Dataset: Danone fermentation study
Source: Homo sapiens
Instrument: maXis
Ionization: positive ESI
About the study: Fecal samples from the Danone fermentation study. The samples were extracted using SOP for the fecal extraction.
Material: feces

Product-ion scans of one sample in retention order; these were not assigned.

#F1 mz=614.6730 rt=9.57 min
(81.0604 : 35)
(87.0764 : 32)
(99.1171 : 23)
(101.1350 : 22)
(108.1263 : 100)
(115.1165 : 52)
(117.1343 : 83)
(137.1574 : 43)
(157.1798 : 58)
(166.1894 : 30)
(175.1979 : 71)
(177.1906 : 12)
(185.1857 : 21)
(186.1937 : 26)
(195.2162 : 22)
(206.2245 : 12)
(215.2320 : 38)
(224.2507 : 13)
(233.2629 : 89)
(244.2557 : 22)
(244.7580 : 16)
(253.9418 : 36)
(273.2828 : 14)
(291.3282 : 18)
(349.3861 : 14)
(389.4167 : 20)
(427.4585 : 19)
(429.4402 : 19)
(447.4641 : 47)
(448.4583 : 18)
(505.5187 : 33)
(573.5767 : 15)
(610.3174 : 12)
(611.6226 : 39)
(612.1215 : 31)
(612.6371 : 18)

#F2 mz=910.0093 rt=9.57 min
(87.0747 : 48)
(99.1169 : 19)
(101.1334 : 13)
(108.1247 : 9)
(115.1180 : 30)
(117.1335 : 100)
(133.1376 : 13)
(157.1813 : 29)
(159.1970 : 24)
(166.1856 : 9)
(175.1977 : 54)
(176.2037 : 16)
(195.2237 : 16)
(204.2258 : 19)
(229.2282 : 10)
(233.2627 : 94)
(233.7724 : 12)
(234.2673 : 15)
(262.2950 : 36)
(262.7895 : 15)
(271.3006 : 11)
(291.3277 : 27)
(291.8287 : 35)
(309.3400 : 19)
(320.3419 : 10)
(320.3646 : 13)
(349.3904 : 28)
(378.4296 : 15)
(425.4641 : 11)
(483.5513 : 11)
(505.5302 : 10)
(541.5980 : 11)
(649.6392 : 10)
(657.7177 : 8)
(679.7121 : 8)
(907.9697 : 11)

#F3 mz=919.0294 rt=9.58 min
(87.0754 : 27)
(99.1159 : 51)
(101.1331 : 37)
(115.1180 : 34)
(117.1337 : 84)
(157.1806 : 22)
(159.1957 : 19)
(175.1992 : 60)
(186.1921 : 31)
(215.2308 : 32)
(233.2618 : 46)
(244.2576 : 48)
(273.2912 : 62)
(273.7916 : 20)
(291.3278 : 22)
(302.3182 : 49)
(302.8228 : 18)
(331.3525 : 40)
(360.3875 : 36)
(389.4012 : 33)
(418.4490 : 18)
(447.4618 : 39)
(505.5259 : 46)
(563.5912 : 59)
(564.5974 : 20)
(621.6524 : 53)
(622.6541 : 18)
(679.7197 : 38)
(737.7785 : 48)
(738.7871 : 22)
(795.8441 : 57)
(796.8436 : 25)
(853.9014 : 32)
(911.9729 : 22)
(916.9677 : 100)
(917.4708 : 83)

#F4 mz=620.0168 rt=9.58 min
(81.0613 : 36)
(87.0758 : 25)
(99.1161 : 36)
(117.1336 : 100)
(157.1624 : 46)
(175.1961 : 34)
(186.1956 : 70)
(215.2297 : 32)
(233.2621 : 47)
(244.2630 : 33)
(247.9223 : 58)
(267.2795 : 76)
(273.2983 : 25)
(291.3337 : 28)
(302.3267 : 25)
(302.8280 : 31)
(313.3280 : 35)
(325.6797 : 25)
(331.3331 : 30)
(351.3591 : 28)
(371.3824 : 32)
(380.3853 : 46)
(389.3988 : 40)
(408.4148 : 26)
(409.4146 : 40)
(438.4519 : 41)
(445.4403 : 27)
(447.4622 : 92)
(448.4700 : 25)
(467.4901 : 50)
(497.0258 : 39)
(505.5234 : 56)
(563.5957 : 41)
(574.6094 : 34)
(603.6351 : 34)
(617.6581 : 26)

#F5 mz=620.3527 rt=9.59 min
(81.0613 : 39)
(87.0763 : 30)
(99.1173 : 33)
(117.1337 : 69)
(157.1619 : 32)
(157.1831 : 21)
(175.1992 : 18)
(186.1923 : 44)
(215.2269 : 24)
(228.9040 : 28)
(233.2628 : 23)
(244.2568 : 25)
(247.9243 : 71)
(248.2542 : 18)
(267.2781 : 43)
(273.2868 : 24)
(302.3232 : 49)
(305.9912 : 19)
(331.3458 : 35)
(351.3574 : 22)
(371.3774 : 20)
(380.3902 : 46)
(380.8952 : 21)
(389.4029 : 58)
(409.4176 : 26)
(438.4533 : 37)
(438.9544 : 20)
(447.4610 : 100)
(448.4741 : 27)
(467.4828 : 39)
(467.9838 : 25)
(496.5171 : 20)
(505.5199 : 40)
(563.5889 : 20)
(583.6147 : 17)
(603.6353 : 22)

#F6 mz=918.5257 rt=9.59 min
(81.0593 : 23)
(87.0753 : 32)
(99.1161 : 46)
(101.1331 : 42)
(115.1160 : 45)
(117.1340 : 79)
(157.1795 : 33)
(159.1968 : 30)
(175.1983 : 92)
(186.1956 : 42)
(206.2165 : 22)
(215.2256 : 43)
(233.2621 : 45)
(244.2574 : 64)
(244.7596 : 22)
(273.2902 : 88)
(291.3283 : 25)
(302.3241 : 56)
(302.8248 : 23)
(331.3556 : 47)
(360.3878 : 26)
(389.3976 : 35)
(447.4600 : 57)
(505.5221 : 47)
(506.5263 : 29)
(563.5910 : 66)
(621.6512 : 39)
(679.7153 : 99)
(680.7202 : 27)
(737.7817 : 68)
(738.7869 : 32)
(795.8476 : 57)
(796.8591 : 24)
(853.9081 : 42)
(911.9742 : 29)
(916.9699 : 100)

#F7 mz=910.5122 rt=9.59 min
(83.1170 : 8)
(87.0757 : 37)
(99.1167 : 35)
(101.1356 : 23)
(108.1222 : 16)
(115.1173 : 30)
(116.1197 : 10)
(117.1342 : 86)
(133.1361 : 7)
(145.1549 : 7)
(157.1815 : 22)
(159.1969 : 19)
(166.1886 : 8)
(173.1818 : 10)
(175.1965 : 100)
(176.2001 : 11)
(186.1948 : 8)
(204.2268 : 16)
(217.2532 : 8)
(233.2624 : 79)
(233.7619 : 15)
(234.2691 : 10)
(262.2984 : 24)
(291.3288 : 28)
(349.3908 : 22)
(349.8932 : 9)
(367.4105 : 9)
(378.4220 : 14)
(407.4530 : 16)
(407.9487 : 8)
(408.4604 : 8)
(447.4547 : 8)
(465.5141 : 7)
(475.4654 : 12)
(679.7286 : 9)
(795.8569 : 7)

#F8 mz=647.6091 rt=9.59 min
(87.0756 : 2)
(227.2864 : 3)
(233.2596 : 3)
(275.2658 : 2)
(337.1801 : 5)
(337.2325 : 100)
(337.2809 : 2)
(338.2368 : 7)
(628.9929 : 3)
(644.6863 : 2)
(645.7200 : 4)
(647.6069 : 40)

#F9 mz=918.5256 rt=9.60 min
(81.0600 : 19)
(87.0753 : 24)
(99.1171 : 44)
(101.1331 : 39)
(115.1184 : 31)
(117.1340 : 100)
(157.1805 : 47)
(159.1973 : 27)
(175.1993 : 79)
(186.1939 : 48)
(215.2268 : 61)
(233.2634 : 48)
(244.2581 : 85)
(244.7602 : 22)
(273.2898 : 75)
(273.7918 : 25)
(291.3236 : 20)
(302.3236 : 89)
(302.8271 : 27)
(331.3561 : 44)
(360.3875 : 21)
(389.4063 : 32)
(418.4525 : 21)
(447.4606 : 39)
(476.5139 : 22)
(505.5295 : 44)
(563.5906 : 41)
(564.5943 : 18)
(621.6541 : 46)
(679.7179 : 54)
(737.7831 : 51)
(738.7863 : 19)
(795.8465 : 38)
(853.9086 : 31)
(911.9724 : 20)
(916.9757 : 60)

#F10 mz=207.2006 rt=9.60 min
(83.0915 : 5)
(84.0734 : 2)
(107.0992 : 2)
(124.1329 : 13)
(125.1370 : 1)
(148.1163 : 1)
(148.1429 : 35)
(149.1477 : 4)
(165.1751 : 62)
(166.1159 : 1)
(166.1601 : 20)
(167.1715 : 1)
(207.2022 : 100)

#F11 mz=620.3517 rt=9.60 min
(81.0600 : 46)
(99.1175 : 27)
(101.1331 : 30)
(115.1184 : 27)
(117.1347 : 94)
(137.1587 : 32)
(157.1618 : 34)
(157.1776 : 28)
(175.1983 : 33)
(186.1943 : 66)
(215.2284 : 45)
(233.2633 : 65)
(244.2588 : 43)
(247.9232 : 100)
(248.2580 : 32)
(267.2794 : 69)
(273.2907 : 64)
(313.3166 : 36)
(331.3362 : 39)
(351.3536 : 25)
(380.3887 : 43)
(389.3931 : 61)
(390.4044 : 22)
(409.4266 : 51)
(409.9254 : 24)
(438.4488 : 43)
(447.4623 : 72)
(467.4884 : 51)
(467.9859 : 29)
(495.5086 : 34)
(496.5209 : 34)
(505.5303 : 52)
(525.5515 : 24)
(563.5867 : 37)
(564.6005 : 24)
(617.6406 : 23)

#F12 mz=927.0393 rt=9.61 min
(87.0759 : 23)
(99.1163 : 43)
(115.1182 : 17)
(117.1339 : 81)
(157.1634 : 25)
(157.1823 : 33)
(159.1994 : 16)
(175.1981 : 56)
(186.1926 : 20)
(233.2607 : 27)
(244.2601 : 17)
(331.3345 : 32)
(389.3995 : 53)
(390.4054 : 16)
(447.4592 : 85)
(505.5252 : 52)
(506.5301 : 40)
(563.5925 : 62)
(564.5943 : 24)
(619.6346 : 21)
(621.6547 : 71)
(622.6603 : 29)
(678.2346 : 24)
(679.7247 : 100)
(680.7260 : 31)
(737.7816 : 94)
(738.7908 : 37)
(795.8442 : 79)
(796.8508 : 27)
(853.9106 : 74)
(854.9056 : 23)
(911.9716 : 40)
(922.3689 : 75)
(923.3643 : 88)
(924.3741 : 20)
(927.0438 : 30)

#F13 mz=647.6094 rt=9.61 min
(302.8256 : 2)
(337.2311 : 100)
(338.2354 : 10)
(369.0597 : 4)
(398.8771 : 2)
(433.4467 : 2)
(628.9974 : 4)
(629.6771 : 3)
(645.6848 : 5)
(645.7335 : 5)
(647.6031 : 16)

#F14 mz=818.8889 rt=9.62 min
(81.0612 : 7)
(87.0759 : 7)
(99.1169 : 29)
(117.1306 : 7)
(137.1816 : 4)
(157.1846 : 7)
(166.1526 : 7)
(233.2614 : 7)
(247.9290 : 5)
(337.2357 : 12)
(360.3624 : 5)
(361.0335 : 4)
(399.8968 : 4)
(429.4421 : 5)
(437.4604 : 4)
(584.6108 : 5)
(587.7337 : 5)
(764.3337 : 5)
(764.4824 : 9)
(768.8171 : 8)
(769.3098 : 5)
(775.8080 : 5)
(798.8627 : 6)
(810.5701 : 4)
(814.8395 : 29)
(814.9285 : 7)
(815.3480 : 45)
(815.8001 : 14)
(815.8666 : 100)
(815.9637 : 5)
(816.3709 : 39)
(816.8189 : 5)
(816.8845 : 34)
(817.0038 : 6)
(817.3776 : 11)
(818.8892 : 31)

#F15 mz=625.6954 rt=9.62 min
(81.0610 : 49)
(101.1320 : 37)
(117.1322 : 54)
(175.1977 : 65)
(186.1940 : 58)
(215.2250 : 57)
(228.9060 : 61)
(233.2620 : 55)
(244.2563 : 66)
(247.9255 : 75)
(248.2533 : 37)
(267.2778 : 61)
(273.2917 : 47)
(286.9682 : 46)
(287.3067 : 37)
(305.9889 : 37)
(313.3178 : 44)
(325.3455 : 70)
(329.3129 : 39)
(331.3455 : 51)
(371.3832 : 52)
(380.3840 : 42)
(389.3981 : 68)
(409.4208 : 66)
(438.4576 : 100)
(447.4644 : 69)
(448.4699 : 44)
(467.4840 : 66)
(467.9895 : 54)
(496.5192 : 73)
(497.0227 : 37)
(505.5195 : 55)
(525.5500 : 49)
(563.5952 : 95)
(621.6564 : 96)

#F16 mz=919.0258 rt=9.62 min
(81.0588 : 28)
(87.0762 : 33)
(99.1160 : 49)
(101.1341 : 27)
(115.1166 : 37)
(117.1346 : 100)
(157.1808 : 49)
(175.1982 : 93)
(186.1941 : 58)
(215.2284 : 45)
(233.2614 : 62)
(244.2600 : 63)
(255.2527 : 22)
(273.2921 : 58)
(302.3205 : 48)
(302.8271 : 29)
(331.3487 : 50)
(360.3862 : 34)
(389.3972 : 72)
(447.4631 : 52)
(448.4613 : 23)
(505.5298 : 59)
(563.5875 : 51)
(564.5945 : 25)
(621.6542 : 73)
(622.6608 : 30)
(679.7173 : 73)
(680.7193 : 28)
(737.7798 : 68)
(738.7875 : 26)
(795.8465 : 60)
(796.8495 : 32)
(853.9155 : 48)
(911.9686 : 36)
(916.9719 : 53)
(917.4681 : 52)

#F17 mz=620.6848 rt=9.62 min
(81.0593 : 62)
(99.1167 : 73)
(101.1343 : 23)
(115.1181 : 29)
(117.1334 : 73)
(137.1561 : 24)
(157.1800 : 31)
(175.1976 : 81)
(186.1949 : 68)
(215.2251 : 26)
(233.2631 : 32)
(244.2607 : 34)
(247.9235 : 100)
(248.2597 : 34)
(267.2746 : 63)
(273.2895 : 26)
(286.9671 : 29)
(302.8239 : 29)
(322.3294 : 27)
(331.3362 : 25)
(351.3620 : 37)
(380.8818 : 23)
(389.3975 : 58)
(409.4240 : 50)
(409.9214 : 24)
(438.4599 : 33)
(438.9540 : 23)
(447.4631 : 58)
(448.4670 : 27)
(467.4857 : 39)
(496.5162 : 51)
(505.5276 : 82)
(525.5458 : 25)
(554.5798 : 27)
(617.6359 : 39)
(620.6807 : 34)

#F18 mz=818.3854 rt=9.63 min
(99.1161 : 24)
(101.1114 : 12)
(117.1341 : 11)
(157.1806 : 14)
(175.1974 : 17)
(215.2418 : 13)
(273.2998 : 13)
(337.2385 : 31)
(365.2775 : 12)
(371.3848 : 11)
(377.6745 : 10)
(389.3857 : 10)
(501.5408 : 9)
(540.0562 : 9)
(612.6314 : 14)
(651.7479 : 9)
(652.7540 : 12)
(720.2734 : 12)
(762.4918 : 9)
(764.5123 : 11)
(764.8095 : 19)
(765.1635 : 10)
(769.3178 : 13)
(791.8417 : 9)
(797.8430 : 27)
(798.3467 : 24)
(799.3444 : 13)
(814.8437 : 90)
(815.2524 : 9)
(815.2924 : 11)
(815.3524 : 79)
(815.8681 : 100)
(816.3667 : 74)
(816.5411 : 11)
(816.8724 : 70)
(818.3832 : 66)

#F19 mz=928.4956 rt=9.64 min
(87.0756 : 60)
(99.1164 : 30)
(117.1338 : 40)
(157.1788 : 44)
(175.1993 : 30)
(233.2629 : 37)
(255.2506 : 19)
(273.2872 : 20)
(331.3315 : 33)
(331.8547 : 21)
(389.3946 : 54)
(390.4025 : 21)
(447.4623 : 73)
(448.4634 : 22)
(505.5219 : 82)
(506.5338 : 20)
(563.5872 : 99)
(564.5956 : 35)
(619.6368 : 34)
(621.6533 : 80)
(622.6545 : 40)
(679.7192 : 94)
(680.7162 : 36)
(737.7808 : 100)
(738.7914 : 44)
(793.8293 : 21)
(795.8423 : 58)
(796.8392 : 45)
(853.9139 : 75)
(854.9185 : 35)
(907.9695 : 24)
(908.4663 : 37)
(908.9745 : 24)
(909.9622 : 22)
(911.9737 : 43)
(928.5088 : 60)

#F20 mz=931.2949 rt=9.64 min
(87.0592 : 17)
(99.0970 : 5)
(101.1139 : 4)
(117.1104 : 9)
(157.1517 : 4)
(175.1671 : 7)
(233.2202 : 4)
(273.2392 : 6)
(331.2864 : 4)
(389.3251 : 5)
(390.3258 : 5)
(447.3802 : 10)
(505.4285 : 11)
(563.4836 : 10)
(564.4886 : 4)
(621.5341 : 11)
(622.5386 : 4)
(679.5909 : 19)
(680.5944 : 5)
(737.6399 : 14)
(795.6974 : 6)
(796.6958 : 6)
(853.7507 : 7)
(854.7543 : 5)
(880.7797 : 4)
(907.7905 : 6)
(908.2975 : 7)
(911.7919 : 5)
(912.7991 : 4)
(920.8279 : 5)
(921.3333 : 5)
(927.3665 : 7)
(928.3172 : 22)
(928.8243 : 33)
(929.3405 : 100)
(931.3001 : 81)

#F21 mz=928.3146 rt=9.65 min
(87.0591 : 75)
(99.0979 : 23)
(117.1109 : 26)
(175.1665 : 38)
(186.1593 : 24)
(233.2179 : 29)
(244.2104 : 20)
(273.2350 : 15)
(331.2711 : 23)
(389.3373 : 20)
(445.3692 : 15)
(447.3776 : 47)
(505.4316 : 45)
(563.4852 : 62)
(564.4842 : 27)
(621.5369 : 87)
(622.5402 : 18)
(679.5891 : 54)
(680.5820 : 29)
(719.6166 : 19)
(737.6423 : 71)
(738.6526 : 27)
(795.6892 : 76)
(796.6887 : 29)
(853.7497 : 36)
(854.7520 : 23)
(907.7861 : 29)
(908.2910 : 39)
(908.7975 : 27)
(911.7993 : 43)
(912.7980 : 27)
(920.8407 : 23)
(921.3304 : 15)
(928.3270 : 100)

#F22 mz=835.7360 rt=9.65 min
(99.0959 : 6)
(101.1143 : 8)
(117.1116 : 7)
(157.1519 : 25)
(159.1656 : 5)
(175.1656 : 20)
(186.1590 : 10)
(215.1898 : 10)
(233.2167 : 14)
(247.8787 : 6)
(248.8790 : 6)
(284.9345 : 7)
(291.2770 : 5)
(337.1656 : 17)
(338.1700 : 5)
(363.8893 : 7)
(365.2049 : 7)
(429.3648 : 8)
(487.4128 : 6)
(496.4307 : 9)
(554.4766 : 7)
(564.4932 : 7)
(757.6483 : 6)
(783.0202 : 10)
(783.6627 : 9)
(784.0255 : 6)
(784.6588 : 7)
(794.7216 : 6)
(795.6887 : 14)
(797.7258 : 6)
(831.7756 : 6)
(833.2828 : 14)
(833.7570 : 26)
(835.7379 : 100)

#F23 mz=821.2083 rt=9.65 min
(87.0590 : 9)
(117.1150 : 4)
(118.1160 : 4)
(137.1602 : 3)
(145.1520 : 3)
(157.1511 : 7)
(177.1581 : 3)
(206.1799 : 7)
(215.1961 : 3)
(322.7890 : 4)
(337.1651 : 10)
(353.2949 : 3)
(383.6722 : 3)
(447.3828 : 3)
(487.4162 : 4)
(504.4008 : 3)
(512.7772 : 3)
(651.6168 : 7)
(652.6345 : 5)
(663.5472 : 3)
(702.1732 : 4)
(720.6516 : 4)
(764.3421 : 7)
(768.6859 : 3)
(769.1699 : 3)
(777.1823 : 4)
(797.6931 : 10)
(798.2009 : 9)
(798.6996 : 5)
(817.0389 : 4)
(817.7081 : 7)
(818.2302 : 36)
(818.7351 : 30)
(819.1082 : 3)
(819.2306 : 12)
(821.2124 : 100)

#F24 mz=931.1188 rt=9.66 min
(87.0431 : 9)
(117.0897 : 7)
(157.1202 : 4)
(203.1272 : 2)
(233.1733 : 3)
(273.1833 : 4)
(313.1936 : 3)
(331.2318 : 5)
(371.2383 : 2)
(389.2549 : 3)
(447.2970 : 4)
(448.2967 : 2)
(505.3323 : 6)
(563.3785 : 4)
(621.4164 : 5)
(622.4222 : 3)
(679.4615 : 6)
(680.4612 : 4)
(737.5089 : 7)
(795.5432 : 6)
(796.5611 : 3)
(853.5845 : 7)
(854.5840 : 3)
(907.6200 : 9)
(908.1216 : 4)
(908.6304 : 5)
(911.6279 : 3)
(920.6702 : 3)
(921.1546 : 4)
(927.1881 : 5)
(927.6866 : 5)
(928.1424 : 30)
(928.6405 : 31)
(928.9957 : 3)
(929.1624 : 66)
(931.1248 : 100)

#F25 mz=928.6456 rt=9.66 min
(87.0424 : 49)
(99.0775 : 13)
(117.0878 : 12)
(157.1231 : 17)
(175.1330 : 23)
(233.1752 : 16)
(273.1909 : 16)
(313.1945 : 15)
(389.2550 : 21)
(447.2941 : 35)
(505.3356 : 27)
(563.3762 : 36)
(621.4172 : 32)
(622.4204 : 16)
(679.4535 : 43)
(737.4939 : 39)
(795.5483 : 40)
(796.5574 : 18)
(853.5896 : 16)
(854.5848 : 14)
(878.5981 : 12)
(893.6252 : 20)
(907.6204 : 22)
(908.1210 : 36)
(908.6301 : 16)
(909.1302 : 17)
(911.6198 : 16)
(912.6343 : 12)
(920.6509 : 13)
(925.6658 : 18)
(926.1689 : 21)
(926.6832 : 11)
(928.6446 : 100)

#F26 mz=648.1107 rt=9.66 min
(99.0771 : 3)
(117.0892 : 4)
(175.1322 : 5)
(186.1220 : 3)
(244.1625 : 2)
(267.1739 : 4)
(337.1045 : 100)
(338.1074 : 16)
(645.4532 : 2)
(645.5037 : 3)
(646.4401 : 3)
(646.4944 : 3)
(648.1074 : 33)

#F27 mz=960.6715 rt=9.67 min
(87.0423 : 4)
(99.0787 : 3)
(127.1461 : 2)
(175.1316 : 2)
(328.7532 : 2)
(337.1014 : 6)
(338.1089 : 3)
(371.2342 : 3)
(505.3349 : 3)
(594.6173 : 2)
(625.4999 : 3)
(737.5034 : 2)
(738.5124 : 3)
(792.5907 : 3)
(793.5938 : 4)
(794.5242 : 3)
(795.5477 : 5)
(900.2922 : 2)
(906.0032 : 3)
(907.6198 : 2)
(910.6098 : 2)
(911.6387 : 3)
(930.6254 : 3)
(931.1296 : 3)
(932.1428 : 4)
(939.3725 : 2)
(956.6653 : 6)
(956.9767 : 3)
(957.1755 : 3)
(957.2948 : 3)
(957.6885 : 13)
(957.9951 : 2)
(958.1872 : 15)
(958.3261 : 3)
(958.6947 : 26)
(960.6680 : 100)

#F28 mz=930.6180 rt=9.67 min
(81.0303 : 3)
(87.0426 : 14)
(117.0903 : 3)
(157.1228 : 2)
(175.1295 : 4)
(229.1426 : 2)
(233.1713 : 3)
(302.2103 : 2)
(360.2491 : 2)
(389.2479 : 3)
(447.2913 : 3)
(505.3358 : 3)
(561.3544 : 2)
(563.3815 : 3)
(621.4176 : 4)
(622.4128 : 3)
(679.4590 : 5)
(735.4802 : 2)
(737.5054 : 6)
(795.5442 : 3)
(796.5413 : 3)
(853.5847 : 6)
(879.1041 : 2)
(907.6143 : 6)
(908.1229 : 7)
(908.6163 : 4)
(911.6265 : 2)
(920.6656 : 2)
(921.1611 : 3)
(926.6673 : 6)
(927.1776 : 5)
(927.6564 : 3)
(928.1426 : 34)
(928.6440 : 33)
(929.0441 : 3)
(930.6202 : 100)

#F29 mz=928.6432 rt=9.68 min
(81.0289 : 20)
(87.0417 : 100)
(99.0812 : 11)
(117.0905 : 20)
(175.1299 : 28)
(203.1292 : 14)
(233.1772 : 17)
(273.1947 : 10)
(417.2478 : 14)
(447.2923 : 35)
(448.3021 : 11)
(505.3371 : 24)
(545.3717 : 13)
(546.3713 : 12)
(563.3749 : 47)
(564.3823 : 19)
(619.4062 : 12)
(621.4157 : 52)
(622.4239 : 11)
(679.4570 : 27)
(680.4704 : 15)
(737.4997 : 25)
(795.5336 : 16)
(796.5596 : 12)
(853.5839 : 13)
(907.6082 : 55)
(908.1121 : 33)
(908.6202 : 39)
(909.1182 : 13)
(911.6266 : 11)
(925.6763 : 20)
(926.1619 : 33)
(926.6749 : 22)
(928.6392 : 95)

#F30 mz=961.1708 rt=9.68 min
(99.0802 : 2)
(115.0723 : 2)
(117.0888 : 7)
(118.0918 : 2)
(233.1730 : 3)
(293.2116 : 2)
(302.2077 : 2)
(337.1075 : 6)
(447.2882 : 2)
(448.3036 : 2)
(563.3745 : 3)
(621.4306 : 3)
(679.4600 : 3)
(680.4664 : 2)
(737.5132 : 4)
(793.6199 : 2)
(795.5411 : 3)
(796.5328 : 2)
(911.6310 : 2)
(931.6177 : 2)
(932.1436 : 3)
(932.6294 : 2)
(936.6567 : 2)
(956.7126 : 2)
(957.1586 : 2)
(957.6785 : 5)
(958.1904 : 16)
(958.3518 : 2)
(958.6804 : 9)
(959.0295 : 2)
(959.1248 : 2)
(959.1968 : 13)
(959.5795 : 5)
(959.6595 : 24)
(961.1691 : 100)

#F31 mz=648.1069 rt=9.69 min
(81.0299 : 6)
(87.0390 : 3)
(115.0742 : 3)
(117.0894 : 6)
(157.1239 : 2)
(175.1314 : 5)
(186.1258 : 3)
(215.1455 : 2)
(244.1665 : 5)
(247.8343 : 4)
(260.1935 : 2)
(267.1755 : 5)
(273.1827 : 3)
(302.2021 : 2)
(305.8766 : 3)
(325.2174 : 4)
(337.1029 : 93)
(338.1051 : 12)
(380.2390 : 3)
(389.2527 : 4)
(621.4265 : 3)
(644.4990 : 3)
(645.7790 : 2)
(646.4564 : 4)
(648.1069 : 100)

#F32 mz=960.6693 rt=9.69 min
(87.0448 : 4)
(99.0795 : 4)
(115.0718 : 1)
(117.0873 : 2)
(175.1315 : 3)
(233.1746 : 2)
(255.2365 : 1)
(313.2061 : 2)
(329.2024 : 1)
(447.2990 : 1)
(505.3285 : 2)
(563.3761 : 3)
(584.3951 : 1)
(619.4024 : 3)
(621.4079 : 2)
(622.4261 : 2)
(677.4499 : 2)
(679.4528 : 3)
(737.5102 : 4)
(738.5070 : 1)
(795.5372 : 4)
(853.6027 : 2)
(866.0826 : 1)
(911.6360 : 3)
(912.6345 : 1)
(930.6324 : 1)
(931.6650 : 2)
(932.1465 : 1)
(937.1203 : 1)
(951.7457 : 1)
(957.1825 : 2)
(957.6978 : 3)
(958.1889 : 14)
(958.6934 : 11)
(958.9563 : 1)
(960.6679 : 100)

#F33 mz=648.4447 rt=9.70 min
(81.0303 : 4)
(99.0798 : 4)
(101.0952 : 2)
(108.0852 : 3)
(117.0897 : 8)
(175.1326 : 5)
(186.1241 : 5)
(215.1463 : 5)
(247.8319 : 3)
(248.1624 : 3)
(267.1788 : 3)
(273.1843 : 3)
(286.8570 : 2)
(302.2061 : 3)
(305.8733 : 3)
(306.2114 : 3)
(325.2194 : 4)
(331.2061 : 3)
(337.1036 : 93)
(338.1082 : 14)
(380.2484 : 4)
(409.2656 : 2)
(447.2901 : 3)
(505.3357 : 2)
(525.3508 : 2)
(563.3810 : 3)
(608.4038 : 2)
(621.4184 : 3)
(646.4383 : 4)
(646.7878 : 3)
(648.4432 : 100)

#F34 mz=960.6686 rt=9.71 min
(81.0293 : 2)
(99.0778 : 2)
(117.0894 : 5)
(244.1630 : 1)
(337.0959 : 1)
(371.2547 : 1)
(389.2569 : 2)
(447.2956 : 2)
(505.3385 : 3)
(563.3765 : 3)
(564.3813 : 1)
(619.4125 : 1)
(661.4487 : 1)
(677.4244 : 1)
(679.4485 : 1)
(680.4553 : 2)
(737.4964 : 3)
(738.5192 : 2)
(795.5404 : 2)
(796.5367 : 1)
(836.5917 : 1)
(853.5836 : 4)
(854.6047 : 1)
(911.6332 : 1)
(930.6262 : 2)
(931.1171 : 2)
(931.6085 : 1)
(932.1558 : 1)
(956.2137 : 2)
(956.7308 : 1)
(956.9763 : 2)
(957.1678 : 4)
(957.6922 : 6)
(958.1904 : 12)
(958.6985 : 13)
(960.6683 : 100)

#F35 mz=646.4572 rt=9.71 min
(81.0327 : 7)
(117.0896 : 12)
(118.0934 : 7)
(157.0990 : 7)
(175.1314 : 7)
(186.1214 : 8)
(215.1477 : 11)
(233.1762 : 10)
(244.1626 : 12)
(247.8307 : 12)
(267.1806 : 9)
(285.8505 : 7)
(302.2157 : 7)
(305.8683 : 9)
(337.1061 : 100)
(389.2527 : 10)
(409.2654 : 7)
(438.2882 : 9)
(447.2916 : 13)
(467.3099 : 10)
(467.8093 : 7)
(505.3284 : 12)
(525.3464 : 7)
(603.9177 : 9)
(608.4280 : 9)
(621.4069 : 10)
(643.4943 : 7)

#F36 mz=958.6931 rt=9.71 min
(81.0295 : 8)
(87.0421 : 16)
(117.0856 : 6)
(157.1225 : 6)
(175.1317 : 14)
(233.1768 : 13)
(244.1606 : 8)
(331.2142 : 11)
(337.1026 : 15)
(371.2390 : 9)
(389.2448 : 14)
(447.2834 : 21)
(505.3511 : 14)
(563.3795 : 15)
(621.4153 : 20)
(622.4230 : 9)
(662.4507 : 7)
(679.4575 : 21)
(680.4630 : 8)
(737.5060 : 25)
(795.5443 : 15)
(853.5950 : 14)
(873.0908 : 12)
(909.6328 : 6)
(911.6202 : 8)
(931.1303 : 6)
(931.6199 : 8)
(955.7074 : 16)
(956.2236 : 11)
(956.7020 : 8)
(957.1874 : 28)
(958.6939 : 100)

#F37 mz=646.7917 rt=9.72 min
(81.0294 : 13)
(99.0791 : 8)
(117.0898 : 24)
(157.1216 : 6)
(175.1304 : 12)
(186.1215 : 10)
(215.1445 : 14)
(233.1750 : 10)
(244.1642 : 12)
(247.8293 : 16)
(248.1673 : 10)
(255.1539 : 8)
(267.1766 : 14)
(273.1863 : 9)
(305.8682 : 7)
(325.2188 : 11)
(331.2028 : 6)
(337.1049 : 100)
(389.2541 : 11)
(438.2849 : 10)
(447.2939 : 10)
(467.3061 : 6)
(505.3267 : 11)
(563.3751 : 11)
(608.4188 : 10)
(621.4235 : 11)
(640.7852 : 7)
(641.1323 : 8)

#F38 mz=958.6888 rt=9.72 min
(87.0428 : 10)
(99.0789 : 15)
(115.0750 : 7)
(117.0908 : 11)
(175.1337 : 13)
(273.1821 : 5)
(302.1657 : 5)
(389.2515 : 17)
(447.2988 : 16)
(505.3270 : 9)
(561.3572 : 6)
(563.3750 : 12)
(621.4216 : 13)
(679.4637 : 8)
(737.4954 : 12)
(793.4859 : 5)
(795.5471 : 14)
(796.5448 : 10)
(797.5460 : 5)
(853.5824 : 17)
(854.5897 : 7)
(873.0464 : 7)
(911.6153 : 8)
(949.6592 : 7)
(954.6901 : 7)
(955.7099 : 11)
(956.2185 : 15)
(956.7234 : 5)
(958.6921 : 100)

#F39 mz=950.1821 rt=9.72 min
(81.0289 : 16)
(87.0425 : 15)
(99.0780 : 10)
(101.0953 : 11)
(115.0761 : 15)
(117.0895 : 43)
(157.1179 : 14)
(175.1308 : 29)
(176.1346 : 8)
(215.1448 : 31)
(233.1736 : 35)
(244.1682 : 13)
(273.1909 : 19)
(293.2072 : 9)
(302.2111 : 14)
(331.2328 : 8)
(340.2368 : 9)
(360.2475 : 12)
(365.1378 : 18)
(367.2714 : 9)
(389.2480 : 18)
(390.2589 : 8)
(447.2921 : 15)
(561.3556 : 9)
(563.3766 : 13)
(621.4225 : 10)
(679.4667 : 26)
(737.5016 : 16)
(795.5491 : 23)
(909.6080 : 9)
(923.1465 : 11)
(945.6453 : 62)
(946.1456 : 100)
(946.6422 : 49)
(947.1480 : 29)
(947.6623 : 21)

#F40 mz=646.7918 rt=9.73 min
(81.0295 : 18)
(99.0798 : 19)
(115.0748 : 13)
(117.0885 : 28)
(157.1229 : 12)
(175.1296 : 18)
(186.1224 : 21)
(233.1732 : 28)
(244.1647 : 20)
(247.8286 : 26)
(248.1662 : 11)
(267.1754 : 20)
(273.1840 : 12)
(305.8729 : 34)
(325.2202 : 14)
(337.1035 : 100)
(351.2202 : 11)
(363.9156 : 13)
(409.2736 : 12)
(438.2887 : 12)
(447.2961 : 15)
(467.3058 : 13)
(496.3312 : 11)
(563.3800 : 14)
(621.4160 : 17)
(641.1160 : 12)
(646.7921 : 11)
